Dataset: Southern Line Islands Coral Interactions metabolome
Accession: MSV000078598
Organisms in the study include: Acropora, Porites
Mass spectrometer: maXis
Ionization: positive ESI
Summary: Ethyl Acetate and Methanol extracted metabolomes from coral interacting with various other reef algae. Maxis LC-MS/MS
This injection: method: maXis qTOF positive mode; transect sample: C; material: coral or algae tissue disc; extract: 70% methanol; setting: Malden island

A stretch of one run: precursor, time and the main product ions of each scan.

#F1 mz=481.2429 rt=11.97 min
{"peakList": {"101.058": 249,"123.045": 254,"126.060": 259,"147.006": 259,"169.095": 249,"173.028": 243,"221.112": 243,"254.284": 416,"291.151": 294,"303.071": 264,"310.065": 269,"334.130": 259,"391.262": 259,"447.248": 264,"478.312": 264,"479.274": 999,"479.332": 304,"479.366": 320}}

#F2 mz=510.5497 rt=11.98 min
{"peakList": {"158.965": 65,"173.020": 55,"176.160": 59,"226.254": 85,"230.258": 59,"255.290": 59,"256.265": 63,"279.188": 59,"303.261": 57,"317.249": 55,"329.242": 59,"371.154": 60,"445.242": 91,"464.512": 139,"507.327": 266,"508.331": 153,"508.580": 999,"508.936": 72}}

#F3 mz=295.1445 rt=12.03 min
{"peakList": {"123.039": 227,"123.079": 327,"137.099": 500,"142.123": 309,"158.969": 999,"160.135": 390,"161.101": 345,"164.920": 363,"165.087": 354,"177.092": 254,"231.056": 245,"244.059": 345,"260.162": 281}}

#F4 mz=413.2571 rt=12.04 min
{"peakList": {"109.103": 824,"111.039": 789,"125.099": 841,"127.108": 806,"137.057": 736,"139.078": 806,"193.080": 771,"199.092": 754,"230.119": 754,"247.087": 876,"248.118": 736,"257.140": 806,"258.041": 841,"259.059": 754,"261.161": 999,"301.165": 806,"309.330": 806,"345.275": 964}}

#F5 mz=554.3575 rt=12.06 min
{"peakList": {"161.086": 303,"216.922": 511,"226.950": 678,"239.121": 309,"239.204": 303,"254.281": 297,"256.263": 315,"321.128": 315,"492.553": 428,"493.557": 363,"534.563": 333,"535.567": 398,"551.350": 719,"551.448": 357,"551.595": 428,"552.363": 999,"552.566": 583,"552.614": 434}}

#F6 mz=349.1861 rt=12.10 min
{"peakList": {"106.062": 272,"109.103": 342,"123.079": 321,"123.108": 321,"164.078": 286,"182.082": 300,"192.064": 321,"235.021": 342,"235.134": 363,"259.171": 300,"293.167": 377,"294.133": 328,"319.181": 349,"333.156": 321,"347.145": 349,"347.212": 594,"347.356": 349,"349.191": 999}}

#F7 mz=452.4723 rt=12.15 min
{"peakList": {"123.095": 326,"180.985": 806,"197.086": 333,"228.231": 999,"229.237": 440,"237.146": 406,"247.105": 326,"254.286": 506,"258.283": 353,"276.849": 320,"293.177": 419,"307.141": 346,"315.193": 426,"356.365": 340,"387.304": 320,"436.488": 406,"449.287": 632,"449.355": 320}}

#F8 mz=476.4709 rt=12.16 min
{"peakList": {"204.994": 408,"226.948": 387,"247.103": 488,"249.106": 408,"249.157": 379,"251.121": 656,"260.178": 401,"293.252": 430,"319.226": 452,"347.210": 635,"364.211": 379,"417.294": 613,"473.344": 467,"473.391": 598,"474.255": 379,"474.299": 744,"474.315": 459,"474.401": 999}}

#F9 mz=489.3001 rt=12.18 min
{"peakList": {"147.081": 297,"158.964": 410,"167.072": 286,"175.952": 275,"189.053": 313,"207.142": 297,"254.292": 329,"331.306": 378,"391.165": 346,"429.348": 313,"443.280": 324,"471.304": 346,"473.275": 394,"486.411": 470,"486.507": 416,"487.327": 626,"487.406": 999,"487.527": 497}}

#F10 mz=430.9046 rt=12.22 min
{"peakList": {"91.058": 215,"147.052": 225,"158.966": 999,"181.084": 225,"195.074": 248,"226.951": 344,"253.175": 280,"277.180": 225,"289.163": 225,"291.170": 206,"293.150": 316,"333.243": 215,"353.223": 211,"361.156": 225,"373.218": 225,"375.220": 211,"429.243": 380,"429.256": 523}}

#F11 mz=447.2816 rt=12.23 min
{"peakList": {"106.950": 158,"158.963": 224,"178.989": 158,"189.058": 161,"193.080": 234,"207.145": 180,"235.132": 266,"246.131": 180,"249.144": 167,"256.167": 161,"291.136": 183,"293.174": 174,"333.160": 171,"387.245": 294,"445.020": 193,"445.254": 316,"445.283": 724,"445.361": 999}}

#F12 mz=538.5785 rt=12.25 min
{"peakList": {"156.178": 335,"226.946": 372,"237.145": 396,"240.267": 396,"254.283": 621,"255.286": 469,"256.261": 999,"257.268": 432,"263.165": 335,"266.274": 347,"268.300": 414,"284.292": 335,"293.143": 341,"492.548": 359,"498.270": 341,"504.348": 640,"535.358": 700,"536.578": 877}}

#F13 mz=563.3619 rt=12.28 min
{"peakList": {"116.104": 120,"153.816": 105,"158.965": 277,"226.950": 999,"235.091": 151,"275.122": 116,"282.315": 112,"284.296": 244,"288.064": 105,"315.249": 111,"319.223": 145,"452.486": 132,"510.562": 204,"560.321": 118,"561.334": 376,"561.395": 239,"561.438": 204,"561.711": 112}}

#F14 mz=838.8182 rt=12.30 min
{"peakList": {"107.084": 157,"130.160": 170,"175.127": 199,"194.125": 176,"226.954": 205,"362.927": 400,"403.315": 183,"430.916": 999,"443.292": 163,"498.901": 368,"499.898": 183,"522.602": 474,"523.603": 275,"566.890": 519,"572.150": 170,"634.873": 563,"702.864": 263,"835.655": 170}}

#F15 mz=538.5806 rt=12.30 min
{"peakList": {"141.089": 257,"218.112": 277,"254.282": 417,"256.266": 582,"263.166": 252,"282.322": 718,"284.296": 601,"285.035": 252,"285.301": 393,"286.318": 451,"302.137": 286,"351.174": 393,"496.269": 393,"535.561": 349,"536.330": 291,"536.362": 398,"536.401": 286,"536.610": 999}}

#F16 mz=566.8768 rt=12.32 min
{"peakList": {"155.060": 70,"158.964": 305,"193.086": 65,"226.952": 999,"227.957": 108,"284.296": 188,"318.157": 86,"325.165": 69,"326.339": 69,"361.210": 81,"452.483": 92,"521.572": 81,"563.327": 74,"563.378": 118,"564.378": 262,"564.604": 149,"565.186": 77,"565.262": 98}}

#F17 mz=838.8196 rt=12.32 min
{"peakList": {"155.107": 293,"208.132": 287,"226.954": 885,"363.183": 263,"412.132": 323,"430.914": 915,"489.362": 269,"492.254": 299,"495.280": 305,"498.899": 580,"505.234": 269,"517.110": 269,"522.593": 999,"524.582": 353,"566.889": 766,"634.889": 580,"702.868": 724,"835.752": 317}}

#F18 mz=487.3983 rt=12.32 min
{"peakList": {"155.068": 424,"158.964": 650,"163.080": 594,"207.093": 500,"209.109": 433,"215.125": 528,"231.101": 471,"232.102": 443,"265.077": 537,"318.147": 443,"333.168": 462,"361.240": 490,"365.120": 481,"417.363": 519,"423.729": 471,"473.358": 443,"485.275": 481,"485.351": 999}}

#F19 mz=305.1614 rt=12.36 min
{"peakList": {"92.050": 294,"107.090": 369,"112.092": 369,"161.053": 118,"161.096": 302,"161.131": 353,"165.092": 302,"193.087": 361,"204.091": 344,"227.068": 353,"231.110": 411,"233.115": 378,"249.110": 361,"260.207": 571,"280.140": 193,"290.173": 285,"303.182": 311,"305.162": 999}}

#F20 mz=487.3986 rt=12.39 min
{"peakList": {"83.894": 393,"158.961": 385,"184.126": 450,"235.128": 720,"243.295": 409,"291.228": 409,"305.105": 393,"333.170": 393,"349.210": 442,"359.030": 442,"373.243": 475,"401.371": 401,"419.206": 532,"429.333": 589,"443.296": 426,"485.211": 950,"485.360": 835,"485.388": 999}}

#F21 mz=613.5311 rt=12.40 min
{"peakList": {"205.052": 419,"257.143": 371,"344.221": 467,"387.269": 443,"393.293": 443,"405.312": 419,"449.360": 371,"481.185": 427,"487.370": 371,"520.592": 395,"529.464": 524,"542.428": 395,"556.452": 516,"557.349": 387,"576.394": 379,"611.397": 999,"611.476": 580,"611.536": 774}}

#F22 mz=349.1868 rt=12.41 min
{"peakList": {"96.084": 293,"123.028": 280,"139.108": 321,"197.081": 307,"205.036": 335,"219.104": 251,"233.122": 259,"235.852": 259,"236.130": 259,"237.107": 259,"289.177": 286,"290.112": 251,"291.133": 328,"291.162": 307,"293.144": 293,"347.207": 650,"347.260": 245,"349.189": 999}}

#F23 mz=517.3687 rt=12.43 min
{"peakList": {"167.067": 530,"228.263": 355,"283.117": 307,"307.164": 313,"333.278": 385,"349.255": 325,"459.364": 325,"460.264": 385,"514.321": 403,"514.398": 325,"514.531": 481,"515.295": 692,"515.325": 361,"515.385": 650,"515.398": 999,"515.433": 686,"515.488": 397,"515.544": 746}}

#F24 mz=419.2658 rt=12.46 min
{"peakList": {"140.143": 427,"143.061": 362,"164.078": 379,"194.102": 435,"289.222": 516,"293.126": 572,"319.175": 411,"332.332": 395,"359.254": 628,"361.331": 435,"374.263": 371,"375.311": 379,"377.253": 419,"398.290": 379,"401.308": 379,"417.240": 999,"417.297": 572,"417.359": 516}}

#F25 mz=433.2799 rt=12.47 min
{"peakList": {"158.963": 509,"193.084": 183,"226.955": 245,"265.145": 161,"289.268": 189,"311.293": 258,"314.190": 168,"319.229": 301,"320.223": 155,"321.207": 158,"363.248": 254,"374.274": 217,"417.296": 233,"431.202": 208,"431.262": 828,"431.337": 211,"431.447": 233,"433.277": 999}}

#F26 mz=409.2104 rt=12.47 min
{"peakList": {"121.058": 518,"123.041": 963,"161.096": 578,"179.068": 565,"221.116": 542,"237.107": 674,"253.136": 529,"263.158": 927,"275.093": 638,"279.158": 614,"293.201": 554,"297.113": 662,"323.143": 950,"343.226": 999,"349.153": 722,"389.250": 578,"407.234": 903,"407.312": 529}}

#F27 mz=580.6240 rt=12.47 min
{"peakList": {"142.077": 244,"158.962": 313,"226.952": 493,"240.269": 249,"254.286": 999,"256.265": 399,"268.295": 364,"268.306": 300,"282.317": 433,"283.318": 334,"296.328": 330,"319.131": 249,"332.103": 429,"492.551": 566,"577.352": 287,"577.389": 309,"578.362": 433,"578.613": 463}}

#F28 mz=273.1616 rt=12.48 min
{"peakList": {"109.061": 684,"121.102": 999,"135.007": 814,"160.130": 610,"173.136": 888,"184.132": 777,"203.162": 629,"206.839": 425,"213.007": 703,"225.146": 703,"254.240": 500,"256.206": 573,"257.092": 481}}

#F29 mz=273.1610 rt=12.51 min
{"peakList": {"101.066": 689,"123.119": 706,"133.099": 500,"135.051": 878,"143.967": 741,"148.109": 810,"158.161": 913,"174.111": 465,"176.174": 758,"184.113": 827,"188.123": 517,"203.069": 724,"203.103": 465,"204.176": 517,"205.901": 999,"244.840": 637,"245.844": 534,"254.247": 500}}

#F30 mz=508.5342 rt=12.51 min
{"peakList": {"121.102": 236,"123.090": 236,"124.048": 232,"169.051": 223,"226.249": 346,"249.184": 249,"254.283": 261,"263.164": 278,"279.117": 228,"284.333": 240,"319.188": 257,"464.520": 371,"492.547": 346,"505.337": 999,"505.383": 422,"506.336": 788,"506.454": 261,"506.837": 219}}

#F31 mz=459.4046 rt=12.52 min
{"peakList": {"100.072": 353,"206.201": 406,"221.852": 346,"226.166": 360,"293.137": 413,"305.171": 480,"319.191": 346,"331.261": 386,"369.170": 413,"373.272": 546,"375.258": 573,"399.332": 373,"401.305": 433,"442.953": 353,"457.179": 380,"457.237": 373,"457.284": 473,"457.316": 999}}

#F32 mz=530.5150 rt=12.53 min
{"peakList": {"112.048": 327,"123.079": 300,"124.046": 350,"134.942": 300,"193.081": 333,"226.949": 389,"251.135": 366,"277.213": 300,"353.179": 361,"417.292": 311,"457.406": 322,"471.343": 333,"471.387": 616,"473.388": 461,"483.399": 438,"527.336": 394,"527.435": 999,"528.331": 327}}

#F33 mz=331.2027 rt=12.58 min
{"peakList": {"91.086": 500,"122.087": 585,"123.086": 728,"125.097": 628,"153.853": 371,"161.061": 642,"177.086": 542,"231.119": 385,"243.062": 414,"262.114": 614,"263.129": 999,"269.182": 471,"275.132": 671,"276.206": 471,"287.169": 614,"289.183": 371,"292.271": 571,"329.187": 614}}

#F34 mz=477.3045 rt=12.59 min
{"peakList": {"123.040": 238,"167.067": 261,"172.116": 261,"198.099": 247,"212.197": 238,"235.131": 353,"249.185": 252,"265.106": 238,"265.138": 289,"362.277": 247,"415.367": 275,"417.286": 252,"418.288": 293,"456.454": 243,"474.364": 257,"475.305": 509,"475.343": 999,"477.306": 972}}

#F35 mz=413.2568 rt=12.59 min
{"peakList": {"62.983": 671,"100.850": 640,"113.067": 765,"132.998": 656,"135.081": 765,"144.108": 656,"209.094": 702,"215.179": 640,"243.117": 874,"267.116": 749,"296.324": 702,"313.196": 624,"343.125": 671,"345.161": 687,"347.179": 749,"367.248": 702,"375.222": 999,"411.199": 796}}

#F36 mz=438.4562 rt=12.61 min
{"peakList": {"95.090": 479,"108.052": 591,"123.061": 489,"126.024": 469,"132.982": 551,"169.080": 489,"186.182": 999,"211.129": 500,"217.164": 459,"218.924": 581,"219.144": 510,"237.107": 683,"318.282": 510,"327.153": 469,"373.308": 489,"379.204": 469,"435.284": 489,"436.303": 520}}

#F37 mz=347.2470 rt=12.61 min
{"peakList": {"108.081": 657,"123.039": 946,"123.079": 710,"132.991": 710,"153.045": 920,"165.092": 513,"183.102": 552,"190.056": 513,"215.124": 605,"235.136": 999,"257.140": 579,"273.175": 552,"277.137": 500,"277.168": 592,"289.146": 579,"289.207": 618,"301.148": 723,"345.219": 579}}

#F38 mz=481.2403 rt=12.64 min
{"peakList": {"123.081": 333,"141.096": 319,"168.144": 333,"184.107": 394,"215.130": 326,"229.057": 360,"251.127": 346,"254.299": 367,"265.149": 394,"295.133": 333,"413.252": 340,"419.270": 360,"461.495": 340,"478.304": 510,"478.350": 367,"478.499": 496,"479.276": 999,"479.367": 510}}

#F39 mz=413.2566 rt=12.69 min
{"peakList": {"137.094": 575,"139.136": 699,"164.933": 587,"171.036": 562,"209.077": 874,"211.129": 612,"223.069": 712,"267.123": 624,"279.125": 887,"307.194": 575,"307.233": 587,"317.223": 712,"329.200": 599,"343.222": 999,"345.230": 612,"349.154": 587,"349.184": 587,"392.204": 587}}

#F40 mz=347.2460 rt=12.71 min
{"peakList": {"120.079": 685,"123.041": 685,"143.953": 999,"159.036": 575,"188.905": 657,"195.102": 698,"219.098": 794,"223.097": 548,"240.262": 575,"245.183": 602,"254.244": 561,"258.188": 548,"261.110": 534,"273.168": 589,"275.164": 589,"277.147": 657,"289.146": 534,"317.132": 561}}

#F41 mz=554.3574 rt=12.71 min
{"peakList": {"211.091": 236,"226.951": 680,"255.120": 240,"267.163": 244,"282.319": 349,"408.242": 209,"417.756": 218,"419.308": 244,"420.009": 275,"423.168": 222,"534.558": 249,"551.280": 231,"551.359": 458,"551.621": 270,"552.355": 999,"552.566": 297,"552.608": 331,"554.362": 305}}

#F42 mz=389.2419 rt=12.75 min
{"peakList": {"73.096": 307,"135.077": 276,"166.088": 325,"184.981": 319,"209.118": 288,"219.092": 288,"221.050": 368,"233.117": 484,"243.065": 276,"251.137": 282,"255.114": 313,"279.133": 288,"329.197": 294,"331.184": 368,"335.241": 294,"387.186": 509,"387.236": 999,"387.371": 294}}

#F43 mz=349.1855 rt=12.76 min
{"peakList": {"107.094": 180,"149.062": 158,"205.076": 165,"222.161": 158,"223.105": 169,"223.126": 165,"231.111": 183,"245.148": 162,"287.210": 158,"289.163": 158,"291.149": 162,"293.147": 244,"303.188": 190,"307.161": 169,"347.159": 158,"347.203": 162,"347.248": 155,"349.187": 999}}

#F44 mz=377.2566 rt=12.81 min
{"peakList": {"106.954": 366,"107.971": 335,"191.067": 343,"193.116": 359,"200.144": 488,"231.139": 351,"237.106": 587,"263.133": 366,"269.101": 374,"271.100": 351,"274.146": 404,"275.163": 389,"277.181": 519,"287.240": 366,"331.302": 351,"359.162": 679,"359.254": 404,"375.250": 999}}

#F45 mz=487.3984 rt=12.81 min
{"peakList": {"52.053": 190,"95.086": 180,"123.044": 160,"158.964": 285,"179.068": 184,"193.080": 160,"235.134": 160,"275.165": 163,"361.304": 160,"371.296": 184,"401.337": 320,"415.245": 163,"429.284": 296,"456.263": 160,"468.253": 170,"485.344": 336,"485.394": 282,"487.402": 999}}

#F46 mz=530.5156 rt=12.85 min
{"peakList": {"189.094": 525,"195.096": 536,"201.119": 567,"226.954": 700,"253.100": 525,"261.039": 556,"277.175": 742,"279.148": 556,"280.163": 556,"307.163": 608,"363.222": 546,"379.180": 525,"473.241": 577,"488.483": 587,"527.429": 834,"528.316": 577,"528.418": 999,"528.453": 876}}

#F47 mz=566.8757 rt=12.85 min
{"peakList": {"90.974": 65,"158.964": 354,"226.951": 999,"244.964": 65,"254.285": 93,"265.093": 68,"278.191": 69,"284.294": 154,"294.951": 127,"362.936": 81,"363.217": 88,"462.525": 74,"464.531": 72,"530.527": 187,"563.381": 133,"564.380": 260,"564.509": 78,"565.372": 146}}

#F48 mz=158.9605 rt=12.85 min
{"peakList": {"104.053": 526,"105.074": 277,"117.062": 366,"144.081": 330,"145.077": 999}}

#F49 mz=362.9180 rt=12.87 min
{"peakList": {"63.984": 127,"90.977": 113,"123.042": 101,"135.118": 103,"158.964": 701,"185.067": 105,"193.083": 161,"226.950": 230,"235.130": 119,"275.149": 101,"278.194": 119,"299.199": 177,"303.190": 173,"305.168": 125,"353.725": 107,"361.162": 195,"361.220": 516,"361.270": 999}}

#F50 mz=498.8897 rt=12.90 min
{"peakList": {"80.108": 139,"158.964": 999,"209.077": 209,"215.134": 154,"226.951": 952,"227.951": 157,"254.286": 235,"321.004": 141,"331.182": 128,"335.270": 136,"357.154": 133,"387.144": 131,"454.237": 139,"459.653": 167,"495.563": 186,"496.335": 214,"496.560": 235,"497.328": 322}}

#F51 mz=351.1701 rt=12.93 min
{"peakList": {"99.086": 425,"107.087": 396,"109.101": 406,"114.094": 435,"155.152": 504,"179.113": 465,"201.054": 475,"209.086": 415,"209.117": 425,"211.091": 435,"213.007": 415,"237.106": 574,"267.158": 435,"289.178": 455,"293.129": 594,"321.214": 425,"349.189": 999,"351.170": 742}}

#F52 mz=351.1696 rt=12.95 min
{"peakList": {"123.041": 768,"148.087": 452,"151.149": 505,"158.966": 358,"203.108": 358,"216.919": 379,"236.137": 442,"237.110": 421,"253.102": 379,"265.142": 400,"276.177": 442,"277.176": 358,"289.180": 410,"291.139": 389,"292.088": 358,"293.136": 442,"349.187": 999,"349.269": 536}}

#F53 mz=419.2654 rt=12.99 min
{"peakList": {"153.047": 358,"181.041": 350,"193.084": 365,"273.220": 403,"289.176": 358,"291.221": 432,"309.144": 410,"317.168": 410,"321.200": 380,"335.208": 380,"361.131": 358,"361.300": 380,"371.219": 373,"376.178": 403,"417.181": 544,"417.248": 865,"417.300": 999,"417.336": 380}}

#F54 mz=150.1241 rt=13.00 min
{"peakList": {"59.938": 197,"67.010": 218,"103.056": 366,"106.066": 240,"119.062": 218,"122.078": 224,"131.058": 142,"133.075": 475,"134.099": 999,"135.103": 655,"136.106": 218}}

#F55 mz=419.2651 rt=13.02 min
{"peakList": {"123.041": 571,"123.081": 523,"150.070": 476,"193.080": 933,"193.769": 542,"251.121": 533,"279.115": 704,"284.101": 552,"315.235": 514,"321.253": 552,"329.167": 599,"333.199": 647,"335.182": 647,"402.320": 504,"417.252": 999,"417.294": 894,"417.327": 742,"417.402": 609}}

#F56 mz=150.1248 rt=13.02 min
{"peakList": {"102.135": 307,"106.060": 316,"108.082": 307,"109.057": 384,"119.060": 307,"119.080": 427,"120.082": 640,"132.072": 521,"133.074": 435,"134.097": 393,"135.103": 999,"136.096": 154,"136.126": 299,"137.178": 230}}

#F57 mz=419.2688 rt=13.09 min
{"peakList": {"137.094": 128,"158.963": 131,"197.075": 121,"235.129": 161,"261.190": 133,"267.120": 161,"292.159": 128,"293.135": 229,"321.237": 121,"326.998": 121,"350.207": 154,"357.320": 123,"359.269": 133,"359.434": 123,"417.247": 131,"417.273": 264,"417.311": 259,"419.273": 999}}

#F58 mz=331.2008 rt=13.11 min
{"peakList": {"119.089": 894,"121.102": 999,"123.117": 508,"135.056": 789,"137.097": 719,"137.904": 543,"173.136": 631,"199.016": 543,"214.135": 561,"217.178": 842,"218.180": 263,"219.092": 438,"229.112": 736,"261.068": 579,"286.219": 543,"298.181": 824,"305.164": 684,"329.189": 842}}

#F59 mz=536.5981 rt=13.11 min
{"peakList": {"232.896": 395,"254.287": 388,"256.264": 474,"270.314": 632,"282.315": 891,"283.317": 453,"284.297": 474,"285.301": 388,"295.110": 582,"326.339": 381,"336.152": 409,"475.300": 367,"495.272": 999,"520.580": 453,"533.284": 467,"533.331": 460,"533.542": 395,"534.550": 596}}

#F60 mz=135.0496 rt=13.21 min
{"peakList": {"106.065": 209,"120.080": 254,"121.090": 999,"122.083": 104}}

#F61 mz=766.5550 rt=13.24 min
{"peakList": {"158.965": 59,"174.932": 59,"183.994": 56,"184.073": 999,"185.078": 125,"186.081": 83,"188.110": 53,"226.953": 170,"287.176": 66,"288.921": 201,"351.213": 67,"356.909": 80,"362.920": 90,"418.872": 132,"447.004": 60,"464.891": 54,"642.396": 64,"649.467": 56}}

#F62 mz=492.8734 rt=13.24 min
{"peakList": {"90.977": 213,"90.997": 218,"109.103": 252,"211.053": 209,"214.921": 209,"220.933": 999,"238.955": 262,"266.183": 209,"267.097": 281,"279.158": 209,"288.918": 737,"289.796": 252,"291.904": 233,"310.167": 262,"407.748": 238,"426.787": 218,"452.186": 252,"455.511": 213}}

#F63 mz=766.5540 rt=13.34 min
{"peakList": {"184.074": 999,"185.076": 193,"195.102": 90,"248.312": 78,"265.116": 66,"288.909": 74,"413.268": 86,"476.828": 64,"494.854": 76,"502.794": 78,"510.495": 58,"521.249": 66,"529.374": 82,"584.593": 82,"620.152": 72,"644.708": 86,"651.386": 62,"654.452": 86}}

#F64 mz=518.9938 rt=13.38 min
{"peakList": {"324.135": 464,"337.339": 464,"377.980": 474,"395.481": 999,"397.476": 515,"404.486": 474,"405.299": 636,"429.385": 646,"435.880": 494,"442.484": 656,"451.975": 504,"452.004": 535,"457.020": 464,"478.229": 464,"480.506": 545,"483.825": 484,"498.497": 898,"498.996": 666}}

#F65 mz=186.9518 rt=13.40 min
{"peakList": {"98.960": 559,"105.943": 486,"114.959": 458,"116.969": 467,"118.943": 431,"126.965": 999,"128.964": 724,"132.957": 458,"134.963": 513,"136.119": 403,"140.886": 495,"141.958": 477,"145.987": 412,"148.960": 458,"157.044": 504,"158.094": 431,"161.969": 467,"175.055": 422}}

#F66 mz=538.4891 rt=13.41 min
{"peakList": {"95.011": 276,"155.001": 259,"170.969": 264,"283.977": 276,"322.049": 288,"322.957": 300,"339.991": 294,"386.476": 482,"391.762": 276,"395.485": 999,"404.489": 417,"409.163": 294,"424.473": 288,"442.482": 558,"442.977": 276,"451.492": 423,"468.270": 300,"498.502": 670}}

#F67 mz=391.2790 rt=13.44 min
{"peakList": {"106.066": 224,"142.020": 209,"145.067": 204,"149.022": 999,"149.096": 268,"165.089": 199,"256.894": 214,"279.115": 214,"280.863": 234,"282.891": 253,"294.853": 219,"319.870": 229,"336.878": 244,"338.374": 214,"347.186": 204,"348.912": 259,"354.346": 219,"389.251": 745}}

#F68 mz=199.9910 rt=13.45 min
{"peakList": {"77.880": 253,"96.941": 348,"116.935": 376,"122.955": 362,"128.950": 297,"134.947": 297,"138.951": 999,"140.985": 449,"150.951": 275,"156.957": 514,"156.974": 470,"158.969": 420,"160.909": 420,"165.898": 239,"168.965": 268,"174.973": 500,"176.979": 326,"185.916": 290}}

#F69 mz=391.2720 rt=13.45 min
{"peakList": {"106.910": 267,"121.065": 308,"126.060": 261,"129.025": 244,"149.023": 999,"193.119": 244,"229.138": 232,"250.944": 238,"306.873": 296,"310.910": 296,"318.839": 296,"322.149": 232,"329.872": 290,"329.897": 215,"336.875": 279,"339.976": 244,"383.358": 256,"389.248": 296}}

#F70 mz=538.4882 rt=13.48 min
{"peakList": {"198.943": 160,"395.486": 180,"405.263": 174,"442.490": 370,"451.494": 429,"453.771": 174,"466.321": 170,"474.337": 177,"480.479": 350,"483.335": 174,"483.788": 160,"488.482": 187,"489.490": 318,"498.493": 979,"498.995": 308,"507.505": 999,"508.005": 481,"516.509": 269}}

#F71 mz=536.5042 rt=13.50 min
{"peakList": {"171.009": 577,"222.989": 515,"369.158": 649,"404.106": 474,"406.976": 598,"409.933": 598,"424.995": 463,"425.496": 505,"443.161": 463,"448.060": 484,"464.522": 536,"471.195": 587,"475.308": 463,"478.834": 598,"499.737": 618,"511.007": 999,"512.507": 546,"525.197": 463}}

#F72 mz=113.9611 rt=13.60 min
{"peakList": {"80.798": 94,"86.061": 999}}

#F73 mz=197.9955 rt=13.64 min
{"peakList": {"97.035": 210,"100.929": 189,"105.035": 218,"110.959": 185,"116.973": 169,"120.952": 999,"121.951": 193,"122.948": 330,"123.946": 181,"126.038": 173,"138.959": 185,"140.951": 226,"141.960": 169,"156.961": 467,"157.976": 185,"158.970": 286,"168.963": 298,"176.982": 222}}

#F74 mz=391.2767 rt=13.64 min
{"peakList": {"149.022": 999,"155.060": 296,"168.038": 331,"169.846": 296,"170.046": 338,"187.008": 276,"202.128": 310,"256.871": 338,"272.152": 303,"275.079": 289,"283.839": 269,"286.134": 262,"290.871": 351,"328.824": 269,"347.181": 289,"356.890": 386,"359.863": 296,"389.253": 469}}
